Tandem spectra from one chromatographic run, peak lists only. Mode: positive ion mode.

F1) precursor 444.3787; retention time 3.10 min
30-100%: 309.2115	310.2149	444.3824. 10-30%: 59.0630	185.1192	384.2477. 0-10%: 88.1138	102.1295	286.1789	297.2457	301.1411	302.1369	315.2556	324.2386	327.2169	328.2263	337.1972	383.2393	383.2562	384.2810	386.3145	409.2551	409.2840	426.2554	427.1734	427.2570	427.2976	427.3787.

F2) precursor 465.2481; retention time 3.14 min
30-100%: 465.2498. 10-30%: 391.2097. 0-10%: 59.0632	74.0990	178.0154	186.9936	194.9926	213.0030	227.2123	231.9836	253.2564	257.0349	293.1978	301.1433	309.2271	323.2233	375.2170	383.2512	383.2601	405.2267	405.2408	405.3226	417.2011	421.0167	423.2409	430.0920	430.2343	430.2634.

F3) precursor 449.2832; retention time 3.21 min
30-100%: 59.0625	367.2839	389.2647	449.2867. 0-10%: 104.9925	315.2289	366.1087.

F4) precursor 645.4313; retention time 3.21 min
30-100%: 301.1422. 10-30%: 367.2841	645.4373. 0-10%: 451.2097.

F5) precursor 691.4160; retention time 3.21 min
30-100%: 413.2676	691.4215. 10-30%: 301.1416. 0-10%: 302.9791.

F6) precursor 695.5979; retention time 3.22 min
30-100%: 351.3097	695.6036. 10-30%: 580.5385. 0-10%: 678.5042.

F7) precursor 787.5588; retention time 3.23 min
30-100%: 443.2675	787.5600. 10-30%: 309.2104	727.5412. 0-10%: 327.2202	383.2479	401.2573	475.3091	635.4903	653.5048.

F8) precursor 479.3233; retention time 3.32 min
30-100%: 88.1124	479.3237. 10-30%: 59.0625	89.1162. 0-10%: 88.0765	89.0728	391.2857.

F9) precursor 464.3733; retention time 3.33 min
30-100%: 74.0979	464.3703. 0-10%: 88.1128	102.1267	102.1314	207.0304	209.0218	223.0631	279.1616	301.1379	341.0126	341.0512	343.0155	363.1027	429.0929	447.1099	447.1500.

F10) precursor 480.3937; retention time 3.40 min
30-100%: 88.1129	480.3949. 10-30%: 89.1165	167.9927	462.2487. 0-10%: 59.0633	60.0640	88.0772	89.0727	90.0930	90.1199	149.0223	169.0251	281.0453	421.2762	439.3243	463.1306	463.3974.

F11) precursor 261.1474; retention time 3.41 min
30-100%: 98.9762	160.0346. 10-30%: 99.9805	140.0072. 0-10%: 54.9874	158.9965	159.0080	159.0356	160.0054	201.0667.

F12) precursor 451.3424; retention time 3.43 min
30-100%: 451.3443. 10-30%: 59.0642. 0-10%: 60.0659	60.0827	173.0841	261.9692	391.2694.

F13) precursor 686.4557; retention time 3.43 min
30-100%: 391.2832. 10-30%: 149.0229	279.1588. 0-10%: 71.0878	113.1320	167.0343	205.0840	261.1490	296.1886	408.3029	669.4341	686.4531.

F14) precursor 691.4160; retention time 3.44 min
30-100%: 301.1402	413.2667	691.4210.

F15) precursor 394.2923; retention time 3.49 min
30-100%: 150.0264	151.0276	394.2966. 10-30%: 149.0232	152.0303. 0-10%: 57.0719	71.0866	72.0916	88.1107	113.1318	114.1362	116.1083	116.1446	122.0320	167.0331	168.0362	169.0378	170.0403	195.1210	229.9272	263.1516	280.1704	281.1655	282.1678	333.9760	352.9873	377.2566	377.3268.

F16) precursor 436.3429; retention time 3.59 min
30-100%: 436.3432. 10-30%: 149.0226	377.1259	391.2827. 0-10%: 71.0889	88.1142	113.0587	113.1322	127.1471	167.0348	204.9732	217.0519	235.0623	261.0438	271.9770	279.0516	279.1682	383.3182	395.1001	395.2938	401.2978	418.0418	418.3613	419.2472	419.2779	419.3081	419.3312	419.3774.

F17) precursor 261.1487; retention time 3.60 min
30-100%: 98.9763	140.0023. 10-30%: 99.9793	141.0043	141.0411	158.9950	159.0353	160.0006	160.0378	201.0230	201.0645. 0-10%: 54.9883	71.9530	82.9978	123.0735	159.0116	160.0316	162.9265	178.9527	200.0219	200.0628	200.9382	201.0793	202.1243	219.9599	220.0657	220.0923	242.9580.

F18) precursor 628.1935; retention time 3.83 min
30-100%: 355.0692	371.1003	628.1942. 10-30%: 223.0625	266.9976	281.0504	341.0184	429.0885	445.1205. 0-10%: 73.0490	149.0424	207.0310	241.0746	297.0818	389.1113	414.2758	593.1577	611.1677.

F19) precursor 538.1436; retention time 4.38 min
30-100%: 207.0318	223.0640	281.0507	521.1173	538.1436. 10-30%: 297.0857	299.0611. 0-10%: 59.0611	147.0641	177.0563	191.0013	209.0118	225.0392	265.0202	283.0490	328.9706	341.0180	414.8876	415.0403	417.0408	462.2443	477.8361	480.2590	503.1080	505.0805	519.8834	521.4442	521.5381.

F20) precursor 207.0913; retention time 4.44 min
30-100%: 148.0366	148.1021	151.0289	165.9620. 10-30%: 124.9394	190.1001	190.1229. 0-10%: 120.0795	128.0569	135.0851	161.0978	190.0304	190.9977	207.0932.

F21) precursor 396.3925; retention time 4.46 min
30-100%: 59.0624	396.3947. 0-10%: 88.1096	116.1474	118.0443	118.0830	118.0891	118.1258	127.0750	154.0310	163.1069	256.9705	295.1886	295.2065	336.2346	338.3399	378.1291	378.9175	379.3040	379.3473	379.3710.

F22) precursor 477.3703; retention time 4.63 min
30-100%: 59.0625	477.3675. 0-10%: 86.0710	199.0917	301.1485	302.1394	312.9207	314.2805	326.9770	374.9484	392.9934	416.9900	433.0580	436.3124	442.3194	458.8826	460.2906	460.3819.

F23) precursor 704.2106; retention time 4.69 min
30-100%: 704.2103. 10-30%: 355.0689	357.0676	371.1007	372.1011	373.0993	431.0846	447.1168	669.1755. 0-10%: 207.0293	223.0628	224.0661	225.0647	266.9994	268.0004	281.0540	282.0566	283.0500	297.0824	299.0775	341.0201	342.0176	343.0143	356.0709	429.0893	430.0871	445.1190	446.1222.

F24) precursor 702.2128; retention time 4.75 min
30-100%: 355.0694	371.1002	702.2112. 10-30%: 281.0507	341.0174	429.0893	445.1201	667.1777. 0-10%: 73.0476	147.0652	149.0449	207.0308	221.0820	223.0637	266.9979	297.0817	315.0938	324.9843	389.1099	415.0338	463.1289	503.1070	519.1382	651.1446	685.1871.

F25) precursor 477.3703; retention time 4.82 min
30-100%: 59.0628	477.3705. 0-10%: 86.0732	88.1116	149.0207	301.1460	460.2826.

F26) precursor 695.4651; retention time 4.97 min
30-100%: 580.5372	695.4614. 0-10%: 71.0624	407.2549	408.2588	579.5261	678.5161.

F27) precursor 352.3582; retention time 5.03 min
30-100%: 352.3573. 10-30%: 74.0978. 0-10%: 59.0632	86.0979	88.1142	149.0248	279.0927	335.2036	335.2946.

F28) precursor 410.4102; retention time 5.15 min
30-100%: 59.0628	149.0228	150.0266	393.2921	410.4109. 10-30%: 132.1378	151.0282. 0-10%: 57.0724	71.0868	86.0967	88.1127	113.1324	167.0341	168.0374	169.0397	263.1542	280.1624	281.1682	339.2437	352.3513	352.3680	392.2823	393.2566.

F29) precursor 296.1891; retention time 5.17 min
30-100%: 149.0235. 10-30%: 205.0861	279.1593. 0-10%: 121.0292.

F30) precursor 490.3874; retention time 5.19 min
30-100%: 490.3906. 10-30%: 100.1132. 0-10%: 55.0564	83.0850	88.1180	160.9973	221.1422	317.0966	369.9052.

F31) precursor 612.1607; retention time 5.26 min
30-100%: 281.0511	297.0830	355.0699	612.1664. 10-30%: 207.0340	223.0645	299.0618	595.1370. 0-10%: 191.0037	248.9868	265.0185	266.9995	280.1663	281.9966	357.0649	371.1001	373.0784	457.0096	487.0576	505.0980	577.1473	593.8990.

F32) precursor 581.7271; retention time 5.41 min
30-100%: 88.1125	303.1473	581.7202. 10-30%: 301.1476	302.1505	494.2401	564.4227. 0-10%: 59.0608	72.0483	89.1239	100.0409	355.8466	399.8597	476.2330	477.8453	477.8900	521.4195	521.9304	536.4353	537.8533	545.9375	563.8625.

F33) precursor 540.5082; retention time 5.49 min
30-100%: 540.5120. 10-30%: 59.0628. 0-10%: 88.1157	128.9502	191.1115	253.1090	261.1250	262.1146	329.3212	464.4551	478.8546	496.3163	522.7320	523.4220.

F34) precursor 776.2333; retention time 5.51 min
30-100%: 371.1009	776.2291. 10-30%: 355.0708	429.0886	445.1212	503.1059	741.1928. 0-10%: 147.0658	207.0304	221.0830	223.0629	266.9976	281.0507	297.0834	341.0150	389.1070	415.0324	519.1368	715.4356	725.1695	773.7351.

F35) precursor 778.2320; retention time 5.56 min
30-100%: 778.2312. 10-30%: 371.1004	373.0995	743.1931. 0-10%: 223.0665	266.9986	281.0514	282.0502	283.0489	297.0827	341.0201	342.0169	343.0169	355.0708	356.0715	357.0658	372.1022	429.0952	430.0898	431.0858	445.1188	446.1202	447.1194	503.1071	505.1095	519.1270	521.1367	743.6127.

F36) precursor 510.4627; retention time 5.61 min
30-100%: 469.3288	510.4669. 10-30%: 59.0623	475.4510. 0-10%: 119.0223	119.0315	184.0775	452.4016	469.3466.

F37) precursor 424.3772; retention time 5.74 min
30-100%: 424.3775. 10-30%: 172.0959. 0-10%: 59.0612	71.0900	83.0878	90.0191	133.0854	146.1502	149.0231	239.1486	276.0306	301.1576	389.1972	407.2402	407.2844	407.3468.

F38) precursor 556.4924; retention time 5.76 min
30-100%: 88.1131	556.4933. 0-10%: 301.1417	371.2242	371.2381	539.4244.

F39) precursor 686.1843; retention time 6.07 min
30-100%: 149.0229	279.1587	355.0701	371.1015	391.2852	686.1824. 10-30%: 281.0510. 0-10%: 71.0866	113.1326	167.0340	205.0856	207.0311	223.0643	225.0433	261.1495	266.9997	297.0804	341.0197	373.0849	408.3036	429.0894	447.0969	623.8604	651.5080	669.1553	683.9917.

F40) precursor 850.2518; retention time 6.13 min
30-100%: 850.2504. 10-30%: 355.0699	371.1004	429.0880	445.1193	815.2141. 0-10%: 207.0322	221.0851	223.0631	266.9993	281.0505	297.0819	341.0186	389.1075	415.0361	463.1327	503.1097	519.1344	577.1234	593.1520	799.1920.

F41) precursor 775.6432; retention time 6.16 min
30-100%: 717.5902. 10-30%: 184.0733	775.6431.

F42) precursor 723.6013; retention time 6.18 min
30-100%: 723.6013. 10-30%: 540.5353	664.5252. 0-10%: 510.5172	516.5243	663.4547.

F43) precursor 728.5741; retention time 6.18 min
30-100%: 680.5024	717.5919	728.5776. 10-30%: 184.0730	556.5060. 0-10%: 125.0011	450.3619	516.5119	534.5446	556.5313	699.0457	717.5282	717.6423	718.5864	718.6080.

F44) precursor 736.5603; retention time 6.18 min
30-100%: 736.5629. 0-10%: 264.2696	294.2777	469.8117	516.5189	517.5082	534.5256	534.5499	535.5151	666.4398	696.4478	696.4734	707.0298	707.5411	734.2120.

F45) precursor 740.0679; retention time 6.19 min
30-100%: 556.5059	557.5089	680.4977	681.5040. 10-30%: 740.0723. 0-10%: 146.9802.

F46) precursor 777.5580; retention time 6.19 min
30-100%: 719.5936. 10-30%: 184.0735	718.5969	777.5618. 0-10%: 185.0785	186.0772	480.7967	556.5068	680.4813	680.5153	739.5710	740.5859	747.5534	747.5814	748.0754.

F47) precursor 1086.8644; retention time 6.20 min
30-100%: 717.5919	739.5665	1086.8746. 10-30%: 184.0735	718.5785	740.5736. 0-10%: 556.4793	556.5210	680.4847	680.5079	681.4729	681.5172	718.6166	740.5504	820.0930.

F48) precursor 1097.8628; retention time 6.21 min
30-100%: 739.5690	1097.8654. 10-30%: 680.4957	740.5700. 0-10%: 556.5117	681.4987	681.5211.

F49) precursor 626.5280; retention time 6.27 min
30-100%: 295.2276	309.2420	327.2531	609.5099	626.5359. 10-30%: 277.2164	591.4998. 0-10%: 59.0612	113.0943	139.1105	157.1237	163.1123	165.1270	169.1188	185.1204	197.1549	199.1346	217.1485	217.1901	225.1535	241.1871	241.1970	259.2171	291.2306	313.2770	348.3322	355.0707	608.5269.

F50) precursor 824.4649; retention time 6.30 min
30-100%: 554.2166	824.4730. 10-30%: 739.5654	766.5148. 0-10%: 59.0637	214.9370	292.2226	414.2729	485.1906	556.5154	579.5295	579.5560	580.5374	580.5508	680.5183	737.4307	737.4614	739.6011	764.0602	766.5809	807.5661.

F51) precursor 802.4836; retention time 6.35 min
30-100%: 715.4580	802.4956. 10-30%: 445.2049	532.2348. 0-10%: 223.9717	463.2130	579.5301	579.5518.

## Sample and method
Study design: Plasma from patients in an intensive weight management clinic was profiled by untargeted metabolomics. Patients differed in glycemic status (normoglycemic, pre-diabetic, diabetic) and in the presence of neuropathy. The design supports comparing these groups.
Method: reversed-phase LC-MS QTOF positive mode
Run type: standard
Material: lipid standards
Dataset: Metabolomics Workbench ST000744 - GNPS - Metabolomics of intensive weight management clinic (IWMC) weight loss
